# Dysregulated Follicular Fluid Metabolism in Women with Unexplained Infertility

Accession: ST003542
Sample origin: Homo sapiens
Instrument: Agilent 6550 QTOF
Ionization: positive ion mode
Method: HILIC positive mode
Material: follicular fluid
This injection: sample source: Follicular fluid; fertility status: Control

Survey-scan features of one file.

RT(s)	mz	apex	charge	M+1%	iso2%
887	439.218	7.9e3	-	-	-
887	110.070	7.4e3	-	-	-
887	495.288	6.7e3	-	-	-
887	388.146	6.4e3	1	24	-
887	525.301	6.2e3	1	37	-
887	482.259	5.6e3	-	-	-
887	451.220	5.5e3	-	-	-
887	509.305	5.2e3	1	40	-
887	539.282	5.2e3	1	32	-
887	313.035	5.1e3	-	-	-
887	376.148	5.0e3	-	-	-
887	566.325	4.7e3	1	46	-
887	351.201	4.5e3	-	-	-
887	448.255	4.4e3	-	-	-
887	436.253	4.3e3	-	-	-
887	112.046	4.1e3	-	-	-
887	565.297	3.8e3	-	-	-
887	568.341	3.6e3	-	-	-
887	188.173	3.6e3	-	-	-
887	285.129	3.5e3	-	-	-
887	339.194	3.4e3	-	-	-
887	551.281	3.3e3	-	-	-
887	459.182	3.3e3	-	-	-
887	625.364	3.2e3	-	-	-
887	410.239	3.1e3	-	-	-
887	478.229	3.1e3	-	-	-
887	411.107	3.0e3	-	-	-
887	637.364	2.9e3	-	-	-
887	377.020	2.5e3	-	-	-
887	480.279	2.5e3	-	-	-
887	355.038	2.4e3	-	-	-
887	421.241	2.4e3	-	-	-
887	455.294	2.4e3	-	-	-
887	429.118	2.3e3	-	-	-
887	318.096	2.3e3	-	-	-
887	651.378	2.3e3	-	-	-
887	333.961	2.2e3	-	-	-
887	497.258	2.2e3	-	-	-
887	465.241	2.1e3	-	-	-
887	551.316	2.1e3	-	-	-
887	449.245	2.0e3	-	-	-
887	539.315	2.0e3	-	-	-
887	477.279	2.0e3	-	-	-
887	331.090	1.8e3	-	-	-
887	504.244	1.8e3	-	-	-
887	311.977	1.8e3	-	-	-
887	665.360	1.7e3	-	-	-
887	473.199	1.7e3	-	-	-
887	377.183	1.7e3	-	-	-
887	552.311	1.6e3	-	-	-
887	492.279	1.6e3	-	-	-
887	594.356	1.5e3	-	-	-
887	261.086	1.5e3	-	-	-
887	696.402	1.4e3	-	-	-
887	564.347	1.4e3	-	-	-
887	610.354	1.4e3	-	-	-
887	533.306	1.3e3	-	-	-
887	561.300	1.3e3	-	-	-
887	345.160	1.3e3	-	-	-
887	530.220	1.3e3	-	-	-
887	524.316	1.3e3	-	-	-
887	545.267	1.3e3	-	-	-
890	341.218	8.7e3	1	27	-
890	437.238	5.1e3	-	-	-
890	419.192	4.8e3	-	-	-
890	238.109	3.8e3	-	-	-
890	317.111	3.6e3	-	-	-
890	382.199	3.5e3	-	-	-
890	465.279	3.4e3	-	-	-
890	394.242	3.4e3	-	-	-
890	438.237	2.8e3	-	-	-
890	377.133	2.6e3	-	-	-
890	265.048	2.5e3	-	-	-
890	533.270	2.4e3	-	-	-
890	312.162	2.4e3	-	-	-
890	479.296	2.2e3	-	-	-
890	447.185	2.2e3	-	-	-
890	552.347	2.1e3	-	-	-
890	367.233	2.0e3	-	-	-
890	549.301	1.9e3	-	-	-
890	114.101	1.8e3	-	-	-
890	401.181	1.7e3	-	-	-
890	606.323	1.7e3	-	-	-
890	481.307	1.7e3	-	-	-
890	382.240	1.7e3	-	-	-
890	536.284	1.3e3	-	-	-
890	291.065	1.3e3	-	-	-
890	551.101	1.3e3	-	-	-
894	411.223	7.3e3	-	-	-
894	434.239	4.1e3	-	-	-
894	377.219	3.4e3	-	-	-
894	304.079	3.4e3	-	-	-
894	490.228	2.4e3	-	-	-
894	406.242	2.2e3	-	-	-
894	562.331	1.9e3	-	-	-
894	264.070	1.9e3	-	-	-
894	341.188	1.9e3	-	-	-
894	576.311	1.7e3	-	-	-
894	178.072	1.5e3	-	-	-
894	445.206	1.2e3	-	-	-
899	251.073	5.9e3	-	-	-
899	519.291	2.9e3	-	-	-
899	282.151	2.6e3	-	-	-
899	547.285	2.3e3	-	-	-
899	474.232	2.0e3	-	-	-
899	491.295	1.9e3	-	-	-
899	218.050	1.5e3	-	-	-
899	434.209	1.5e3	-	-	-
902	205.079	8.1e3	-	-	-
902	392.199	2.4e3	-	-	-
902	130.085	1.9e3	-	-	-
902	312.196	1.5e3	-	-	-
902	488.248	1.2e3	-	-	-
907	210.132	1.6e3	-	-	-
914	200.090	2.4e3	-	-	-
914	344.098	2.2e3	-	-	-
914	222.110	1.8e3	-	-	-
914	199.151	1.7e3	-	-	-
914	460.182	1.3e3	-	-	-
917	288.103	3.8e3	-	-	-
917	230.099	2.3e3	-	-	-
917	188.090	2.2e3	-	-	-
917	370.094	1.6e3	-	-	-
917	275.274	1.1e3	-	-	-
917	112.111	9.9e2	-	-	-
922	210.110	9.8e2	-	-	-
925	264.104	2.6e3	-	-	-
925	376.222	1.2e3	-	-	-
930	113.106	6.6e3	-	-	-
930	417.211	1.8e3	-	-	-
930	301.112	1.6e3	-	-	-
933	426.221	7.0e3	-	-	-
933	226.108	3.4e3	-	-	-
933	161.043	2.9e3	-	-	-
933	230.245	1.3e3	-	-	-
933	242.126	9.8e2	-	-	-
939	190.080	1.9e3	-	-	-
939	156.111	1.6e3	-	-	-
939	122.079	1.5e3	-	-	-
942	344.164	3.1e3	-	-	-
942	136.011	1.9e3	-	-	-
942	261.058	1.9e3	-	-	-
942	110.035	1.8e3	-	-	-
942	155.079	1.2e3	-	-	-
942	613.153	1.2e3	-	-	-
947	219.085	3.0e3	-	-	-
947	132.971	2.1e3	-	-	-
947	509.272	1.4e3	-	-	-
947	190.030	1.4e3	-	-	-
947	290.266	1.2e3	-	-	-
947	136.072	1.1e3	-	-	-
947	144.100	1.0e3	-	-	-
950	205.070	3.7e3	-	-	-
950	311.121	2.3e3	-	-	-
950	477.251	1.8e3	-	-	-
950	293.184	1.6e3	-	-	-
950	363.172	1.6e3	-	-	-
950	281.028	1.4e3	-	-	-
950	237.024	1.4e3	-	-	-
950	171.056	1.3e3	-	-	-
950	137.067	1.2e3	-	-	-
955	173.061	1.8e3	-	-	-
955	305.150	1.3e3	-	-	-
955	211.148	1.3e3	-	-	-
955	265.153	1.2e3	-	-	-
955	199.116	1.2e3	-	-	-
955	570.452	1.0e3	-	-	-
958	309.180	4.6e3	-	-	-
958	435.018	3.4e3	-	-	-
958	318.142	3.0e3	-	-	-
958	133.030	2.4e3	-	-	-
958	227.119	1.4e3	-	-	-
958	195.147	1.2e3	-	-	-
958	279.066	1.1e3	-	-	-
963	277.090	4.1e3	-	-	-
963	174.147	2.0e3	-	-	-
963	268.156	1.9e3	-	-	-
963	163.041	1.6e3	-	-	-
963	294.148	1.5e3	-	-	-
963	109.075	1.4e3	-	-	-
963	201.120	1.3e3	-	-	-
963	389.182	1.2e3	-	-	-
963	231.078	1.1e3	-	-	-
963	434.022	1.1e3	-	-	-
966	157.095	2.4e3	-	-	-
966	291.084	2.1e3	-	-	-
966	357.165	1.9e3	-	-	-
966	155.116	1.9e3	-	-	-
966	201.041	1.7e3	-	-	-
966	137.007	1.2e3	-	-	-
966	361.151	1.1e3	-	-	-
966	135.078	1.1e3	-	-	-
971	247.108	4.8e3	-	-	-
971	178.058	3.0e3	-	-	-
971	406.215	2.9e3	-	-	-
971	349.210	2.3e3	-	-	-
971	566.316	1.6e3	-	-	-
971	104.069	1.2e3	-	-	-
974	129.101	8.3e3	-	-	-
974	367.200	2.5e3	-	-	-
